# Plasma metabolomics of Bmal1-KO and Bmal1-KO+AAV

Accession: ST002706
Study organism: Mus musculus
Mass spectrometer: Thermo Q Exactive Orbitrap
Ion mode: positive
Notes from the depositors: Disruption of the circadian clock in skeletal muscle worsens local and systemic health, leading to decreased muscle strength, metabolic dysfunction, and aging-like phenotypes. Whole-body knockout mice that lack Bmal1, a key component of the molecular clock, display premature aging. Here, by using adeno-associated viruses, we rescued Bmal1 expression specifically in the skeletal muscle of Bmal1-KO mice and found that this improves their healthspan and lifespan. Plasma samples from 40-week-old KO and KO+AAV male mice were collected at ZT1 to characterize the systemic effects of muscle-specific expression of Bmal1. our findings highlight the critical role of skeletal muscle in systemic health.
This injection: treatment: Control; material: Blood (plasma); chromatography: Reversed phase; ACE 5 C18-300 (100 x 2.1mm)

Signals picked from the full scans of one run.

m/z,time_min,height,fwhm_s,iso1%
772.583,16.06,2.7e5,122,-
287.236,16.06,1.5e5,3,22
226.626,16.07,1.7e5,3,-
247.139,16.07,1.3e5,3,32
359.165,16.07,1.5e5,3,28
256.263,16.08,5.6e5,3,19
90.507,16.09,2.3e5,3,-
89.507,16.10,4.4e5,2,-
89.507,16.12,4.7e5,2,-
337.234,16.12,1.5e5,4,22
259.190,16.13,1.1e5,4,-
332.278,16.13,3.7e5,4,23
354.335,16.15,2.1e5,4,25
89.507,16.15,4.1e5,3,-
90.507,16.17,2.3e5,4,-
331.283,16.18,2.6e5,3,-
462.360,16.18,1.4e5,26,-
90.507,16.18,2.3e5,1,-
89.507,16.19,4.4e5,3,-
331.262,16.21,1.5e5,3,-
90.507,16.24,2.5e5,1,-
578.416,16.26,2.0e5,7,-
90.507,16.27,2.5e5,3,-
91.505,16.27,1.2e5,3,-
89.507,16.28,4.2e5,2,-
443.409,16.30,1.2e5,95,-
357.299,16.30,6.1e5,3,25
90.507,16.30,2.4e5,2,-
104.107,16.30,2.0e5,8,-
339.288,16.31,2.2e5,3,-
574.383,16.32,3.0e5,5,-
263.236,16.32,5.7e5,4,19
197.153,16.32,1.2e5,7,-
140.068,16.33,9.4e5,3,5
337.166,16.33,3.7e5,4,19
335.165,16.33,2.3e5,4,22
376.192,16.33,1.9e5,5,25
782.566,16.33,6.8e5,59,48
780.549,16.33,4.9e5,6,51
442.406,16.33,3.6e5,93,-
856.580,16.33,2.6e5,6,58
832.581,16.33,2.3e5,6,53
806.563,16.33,2.1e5,6,50
804.549,16.33,1.4e5,6,58
89.507,16.34,3.9e5,3,-
90.507,16.34,2.5e5,2,-
89.507,16.36,3.8e5,3,-
282.278,16.39,2.3e5,7,20
100.510,16.40,1.7e5,108,-
108.518,16.40,1.4e5,28,-
89.507,16.41,4.2e5,2,-
89.507,16.44,3.8e5,1,-
269.225,16.45,8.6e5,4,22
89.507,16.47,3.7e5,2,-
99.512,16.48,4.4e5,110,-
89.507,16.50,3.8e5,2,-
90.507,16.50,2.6e5,4,-
374.362,16.50,2.4e5,5,-
358.367,16.51,1.2e5,6,-
89.507,16.52,3.4e5,2,-
90.507,16.55,3.0e5,7,-
89.507,16.56,3.3e5,1,-
91.505,16.57,1.1e5,6,-
331.262,16.57,2.3e5,3,24
383.366,16.58,5.8e5,35,31
89.507,16.60,3.4e5,1,-
171.992,16.60,1.8e5,6,-
89.507,16.63,2.7e5,1,-
332.330,16.63,2.1e5,13,-
391.283,16.67,6.5e5,11,29
89.507,16.67,2.9e5,4,-
90.507,16.67,2.9e5,3,-
90.507,16.71,2.9e5,3,-
89.507,16.72,2.8e5,1,-
109.022,16.73,2.0e5,23,-
89.507,16.73,2.8e5,4,-
628.193,16.76,2.3e5,3,62
89.507,16.80,2.8e5,2,-
88.076,16.80,1.5e5,186,-
408.307,16.81,7.0e5,3,27
198.185,16.81,2.9e5,3,11
191.142,16.81,1.8e5,3,-
193.158,16.81,1.3e5,3,-
173.132,16.81,1.3e5,3,-
244.190,16.81,5.6e5,3,16
209.153,16.81,3.5e5,3,14
91.505,16.81,1.1e5,3,-
208.169,16.82,3.9e5,3,-
211.168,16.82,1.9e5,4,13
91.505,16.82,1.1e5,1,-
675.674,16.83,5.8e5,5,53
109.522,16.83,5.5e5,128,-
111.522,16.83,3.5e5,127,-
113.017,16.83,2.6e5,124,-
89.507,16.83,2.3e5,1,-
341.349,16.84,1.1e5,5,-
89.507,16.84,2.5e5,1,-
88.076,16.84,1.6e5,11,-
120.025,16.85,1.3e5,54,-
140.068,16.85,6.9e5,18,-
247.166,16.85,4.5e5,68,-
321.314,16.85,1.6e5,5,24
367.332,16.85,1.2e5,82,-
91.505,16.86,1.3e5,3,-
84.064,16.86,5.9e5,18,-
165.113,16.87,2.0e5,39,-
89.507,16.88,2.2e5,3,-
122.547,16.89,1.3e5,19,-
90.507,16.91,2.9e5,4,-
89.507,16.91,2.1e5,1,-
89.507,16.94,2.1e5,2,-
312.325,16.95,3.1e5,6,23
123.092,16.95,1.7e5,86,-
112.520,16.95,1.6e5,122,-
91.505,16.95,1.4e5,3,-
89.507,16.97,1.9e5,1,-
91.505,16.97,1.1e5,2,-
90.507,16.98,3.0e5,3,-
824.552,16.98,1.7e5,27,53
230.139,16.98,2.3e5,29,-
186.980,16.98,1.8e5,32,-
813.682,16.98,1.4e5,33,43
876.567,16.98,1.4e5,11,-
811.667,16.98,1.2e5,24,-
87.056,17.00,1.2e5,28,-
184.985,17.00,4.1e5,37,-
101.071,17.00,9.8e5,25,-
131.533,17.00,9.6e5,19,-
132.531,17.00,3.7e5,20,-
105.042,17.00,3.4e5,17,-
97.076,17.00,2.3e5,23,-
209.153,17.00,1.7e5,2,-
226.011,17.00,1.2e5,17,-
154.097,17.01,3.0e5,2,-
138.102,17.01,2.5e5,2,-
152.081,17.01,1.6e5,3,-
108.068,17.01,1.5e5,3,-
142.061,17.01,1.3e5,2,-
141.078,17.01,1.1e5,2,-
167.092,17.02,6.2e5,3,-
96.056,17.02,6.0e5,2,-
117.066,17.02,6.0e5,1,-
122.071,17.02,5.2e5,3,-
95.061,17.02,5.2e5,2,-
149.094,17.02,4.7e5,3,-
181.108,17.02,4.1e5,2,-
165.076,17.02,3.7e5,3,-
141.065,17.02,3.2e5,2,-
220.118,17.02,2.7e5,3,-
127.050,17.02,2.6e5,3,-
176.105,17.02,2.5e5,2,-
183.087,17.02,2.3e5,2,-
157.085,17.02,1.8e5,2,-
97.040,17.02,1.8e5,5,-
109.064,17.02,1.7e5,3,-
96.068,17.02,1.5e5,2,-
74.048,17.02,1.5e5,2,-
110.071,17.02,1.4e5,28,-
84.045,17.02,1.4e5,3,-
162.090,17.02,1.3e5,2,-
112.063,17.02,7.3e5,2,-
94.053,17.02,3.4e5,2,-
204.138,17.02,1.8e5,3,11
74.061,17.02,1.5e5,3,-
166.097,17.02,2.2e5,17,-
120.056,17.03,6.1e5,4,-
153.077,17.03,1.2e5,3,-
114.066,17.03,1.2e5,3,-
125.071,17.03,8.8e5,5,8
138.066,17.03,8.4e5,4,-
115.050,17.03,8.2e5,6,-
107.060,17.03,5.0e5,5,-
154.060,17.03,3.2e5,3,-
97.064,17.03,1.7e5,3,-
86.043,17.03,2.8e5,3,-
202.108,17.04,1.0e6,3,11
126.066,17.04,8.2e5,4,-
96.056,17.04,4.8e5,1,-
137.082,17.04,4.8e5,3,-
84.081,17.05,4.5e5,2,-
137.094,17.05,9.3e5,4,6
98.048,17.05,4.9e5,5,-
169.084,17.05,2.4e5,4,-
161.082,17.06,7.9e5,5,-
85.065,17.07,1.2e5,3,-
97.029,17.09,2.1e5,2,-
124.083,17.12,5.6e5,2,-
84.056,17.12,1.8e5,1,-
81.070,17.14,1.7e5,6,-
129.070,17.39,1.6e5,1,-
